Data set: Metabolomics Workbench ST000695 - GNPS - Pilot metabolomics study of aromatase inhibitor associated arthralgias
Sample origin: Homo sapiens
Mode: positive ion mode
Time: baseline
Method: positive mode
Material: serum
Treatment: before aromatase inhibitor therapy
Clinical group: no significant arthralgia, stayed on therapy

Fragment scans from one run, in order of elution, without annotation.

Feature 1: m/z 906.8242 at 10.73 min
576.504 2
577.512 2
603.529 4
604.535 8
605.541 14
606.546 16
607.552 12
608.565 5
609.570 3
906.833 100

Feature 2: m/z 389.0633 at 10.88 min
116.969 28
134.979 4
195.037 100
371.054 19
389.066 6

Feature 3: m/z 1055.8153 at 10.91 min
116.968 4
195.036 90
883.765 4
1038.000 8
1055.817 100

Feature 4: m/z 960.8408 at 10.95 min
415.358 6
441.371 7
487.380 5
617.445 4
645.522 13
661.594 4
673.513 12
737.643 100
943.809 67
960.840 99

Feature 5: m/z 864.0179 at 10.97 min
563.541 44
564.544 84
577.521 12
578.522 19
589.557 46
590.560 100
604.544 5
846.803 26

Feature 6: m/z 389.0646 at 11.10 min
116.968 29
134.979 4
195.036 100
371.055 18
389.065 7

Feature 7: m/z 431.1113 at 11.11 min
116.968 15
134.978 3
195.036 70
237.083 100
431.108 11

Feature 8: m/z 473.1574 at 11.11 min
59.064 5
116.968 14
134.979 4
195.035 94
237.083 100
279.096 40

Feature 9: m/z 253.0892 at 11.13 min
59.064 36
116.968 61
134.979 6
195.038 100

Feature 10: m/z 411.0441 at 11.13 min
195.036 10
217.017 100
411.046 23

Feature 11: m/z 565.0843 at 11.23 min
195.036 26
311.000 4
329.007 14
353.041 4
371.054 100
565.086 9

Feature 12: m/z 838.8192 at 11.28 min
537.526 17
551.506 20
565.552 100
579.541 6
593.575 6
627.005 13
779.616 11
780.554 8
791.551 7
821.795 10

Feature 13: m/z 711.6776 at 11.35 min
59.063 43
195.034 3
315.204 4
411.051 10
412.414 9
517.301 4
676.434 32
676.650 6
694.450 13
711.673 100

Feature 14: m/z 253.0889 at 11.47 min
59.063 42
116.969 69
134.979 5
195.037 100
253.089 11

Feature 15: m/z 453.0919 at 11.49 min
195.038 4
217.017 30
259.064 100
453.094 36

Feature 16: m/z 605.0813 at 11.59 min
217.019 100
411.047 85
605.074 11

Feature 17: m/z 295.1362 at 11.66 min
116.968 46
134.979 5
195.036 88
237.083 100
295.136 5

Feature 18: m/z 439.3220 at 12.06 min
195.036 17
217.022 8
245.103 12
319.046 8
353.250 24
354.158 7
357.141 8
376.166 8
422.253 8
439.317 100

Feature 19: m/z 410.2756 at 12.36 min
59.062 7
87.047 13
101.060 10
115.076 15
149.023 100
167.034 11
195.037 15
261.149 11
393.227 43
393.285 22

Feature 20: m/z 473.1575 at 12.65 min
59.063 7
116.968 18
134.980 3
195.036 88
237.083 100
279.095 19
412.971 4
473.158 23

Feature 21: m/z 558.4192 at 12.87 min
59.051 5
117.092 6
175.132 8
195.037 3
291.216 5
364.209 9
475.027 4
523.472 16
541.398 36
558.423 100

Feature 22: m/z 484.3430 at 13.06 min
101.060 25
175.133 4
195.039 8
422.183 10
423.969 7
467.269 6
467.323 40
467.376 7
467.425 6
484.348 100

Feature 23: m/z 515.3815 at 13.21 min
59.063 17
195.036 24
217.018 10
237.083 32
239.000 32
455.011 81
455.096 9
455.221 14
498.459 10
515.383 100

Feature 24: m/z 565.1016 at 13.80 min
195.036 28
310.997 5
329.008 14
371.055 100

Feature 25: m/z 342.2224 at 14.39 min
116.968 19
195.036 95
249.186 20
260.068 26
267.195 22
301.077 65
301.142 18
306.207 17
324.220 68
342.226 100

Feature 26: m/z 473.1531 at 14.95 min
59.064 6
116.968 21
195.036 92
237.083 100
279.095 22
388.210 3
473.158 25

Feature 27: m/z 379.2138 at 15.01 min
215.182 6
217.018 37
233.189 10
251.200 31
280.228 8
308.223 23
318.972 5
326.233 100
344.243 28
362.254 100

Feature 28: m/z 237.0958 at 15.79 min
88.937 7
114.952 4
116.968 100
134.978 7
195.036 84

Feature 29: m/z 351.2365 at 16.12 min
104.993 17
186.997 22
187.147 19
223.170 27
232.982 15
280.191 31
293.007 14
298.200 92
316.213 65
334.223 100

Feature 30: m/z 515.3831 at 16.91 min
59.063 11
195.036 17
217.016 9
237.084 19
238.999 30
321.240 11
455.009 67
455.122 7
455.224 11
515.386 100

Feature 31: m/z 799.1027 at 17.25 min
217.018 59
411.047 100
587.061 5
605.075 28
799.104 15

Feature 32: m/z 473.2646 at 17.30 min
59.062 8
116.968 19
134.978 4
195.036 96
237.082 100
279.093 20
388.206 4
412.959 5
412.970 5
473.261 46

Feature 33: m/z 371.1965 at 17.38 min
59.063 22
116.968 44
134.978 5
184.853 5
195.036 100
268.263 4
268.952 9
310.989 30
329.007 26
353.041 5

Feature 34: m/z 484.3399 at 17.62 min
87.047 2
101.061 21
159.097 6
195.040 3
217.145 6
422.182 13
423.950 4
424.162 6
467.322 45
484.345 100

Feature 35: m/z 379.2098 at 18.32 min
149.024 33
214.954 100
232.967 16
251.199 19
256.964 28
258.959 30
298.955 24
308.221 25
326.236 72
362.253 73
